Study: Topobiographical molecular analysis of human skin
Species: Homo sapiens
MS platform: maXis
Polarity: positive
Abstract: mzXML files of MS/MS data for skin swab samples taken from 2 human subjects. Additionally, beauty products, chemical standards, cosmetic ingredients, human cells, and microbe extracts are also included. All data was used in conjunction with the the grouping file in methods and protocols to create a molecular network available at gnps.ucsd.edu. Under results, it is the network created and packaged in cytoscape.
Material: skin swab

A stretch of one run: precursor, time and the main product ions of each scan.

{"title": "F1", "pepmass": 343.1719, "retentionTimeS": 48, "ms2": [[163.075, 1000], [105.034, 306], [164.080, 120], [283.116, 65], [165.078, 63], [136.926, 58], [327.228, 53], [185.174, 51], [106.037, 48], [301.132, 48], [199.180, 46], [244.992, 46], [263.065, 46], [341.189, 46], [183.104, 34]]}

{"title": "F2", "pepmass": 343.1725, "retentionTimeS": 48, "ms2": [[163.075, 1000], [105.033, 692], [164.078, 189], [107.037, 83], [271.121, 67], [156.078, 65], [106.042, 60], [184.104, 57], [212.098, 57], [281.142, 57], [183.092, 54], [239.068, 54], [293.208, 52], [119.041, 49], [326.089, 49]]}

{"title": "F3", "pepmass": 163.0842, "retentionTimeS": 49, "ms2": [[105.033, 1000], [106.038, 124], [136.076, 93], [98.019, 86], [121.088, 79], [102.046, 72], [139.981, 69], [116.976, 65]]}

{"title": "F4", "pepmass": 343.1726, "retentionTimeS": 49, "ms2": [[163.075, 1000], [105.034, 460], [164.080, 199], [106.037, 109], [137.919, 65], [315.181, 65], [104.998, 57], [179.097, 55], [283.035, 55], [295.216, 55], [274.089, 52], [135.115, 50], [210.148, 50], [279.055, 50], [304.998, 50], [317.064, 50], [90.966, 47], [185.161, 47]]}

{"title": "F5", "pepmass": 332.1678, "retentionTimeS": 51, "ms2": [[149.059, 1000], [105.034, 502], [150.063, 213], [151.061, 51], [152.057, 48], [132.951, 46], [157.085, 44], [196.158, 44], [151.095, 42], [183.078, 42], [214.071, 42], [108.936, 40], [204.110, 40], [259.049, 40], [264.037, 40], [241.160, 38], [330.187, 38], [268.163, 36]]}

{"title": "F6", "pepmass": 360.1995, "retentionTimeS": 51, "ms2": [[163.075, 1000], [105.034, 434], [164.079, 152], [106.035, 59], [100.963, 49], [163.107, 46], [180.005, 42], [147.113, 39], [242.146, 39], [299.031, 39], [268.036, 38], [285.913, 38], [210.061, 36], [163.983, 34], [199.055, 33], [91.055, 31], [154.072, 31], [254.148, 31]]}

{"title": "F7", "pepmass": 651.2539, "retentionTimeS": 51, "ms2": [[337.104, 1000], [338.106, 374], [339.115, 110], [252.123, 77], [573.366, 74], [180.996, 71], [338.696, 71], [336.183, 68], [235.973, 64], [294.015, 64], [534.001, 64], [341.127, 61], [245.044, 58], [365.127, 40]]}

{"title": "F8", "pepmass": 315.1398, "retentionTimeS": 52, "ms2": [[149.059, 1000], [105.033, 199], [150.063, 134], [151.066, 49], [157.081, 40], [244.087, 33], [168.025, 28], [281.142, 28], [160.977, 27], [289.044, 27], [167.137, 26], [95.891, 25], [149.027, 25], [211.143, 24], [218.099, 24], [251.227, 24], [297.276, 24], [159.982, 23]]}

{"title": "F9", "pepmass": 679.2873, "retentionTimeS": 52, "ms2": [[365.136, 1000], [337.102, 618], [366.138, 196], [338.105, 70], [163.080, 58], [164.115, 58], [339.120, 58], [377.985, 58], [337.044, 52], [503.044, 52], [261.111, 47], [336.158, 47], [166.932, 45], [307.200, 45], [614.274, 45], [421.900, 43], [552.431, 43], [367.141, 40]]}

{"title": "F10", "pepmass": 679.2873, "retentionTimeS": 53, "ms2": [[365.136, 1000], [337.105, 620], [366.136, 451], [338.102, 183], [367.138, 115], [403.434, 87], [423.065, 73], [596.608, 73], [240.938, 70], [484.707, 70], [597.658, 70], [105.039, 65], [334.192, 65], [356.958, 59], [423.993, 59], [569.094, 59], [296.095, 56], [365.077, 56]]}

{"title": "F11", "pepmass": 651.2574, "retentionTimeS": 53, "ms2": [[337.105, 1000], [338.108, 267], [365.132, 139], [339.109, 78], [307.155, 54], [266.930, 51], [197.014, 49], [435.095, 49], [587.137, 46]]}

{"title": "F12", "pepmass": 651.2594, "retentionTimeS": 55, "ms2": [[337.103, 1000], [338.111, 206], [339.100, 122], [209.071, 65], [428.505, 60], [338.177, 55], [165.084, 53], [534.934, 51], [220.915, 48], [395.070, 48], [397.085, 48], [552.160, 48], [417.313, 46], [340.128, 44], [508.024, 44], [522.108, 44]]}
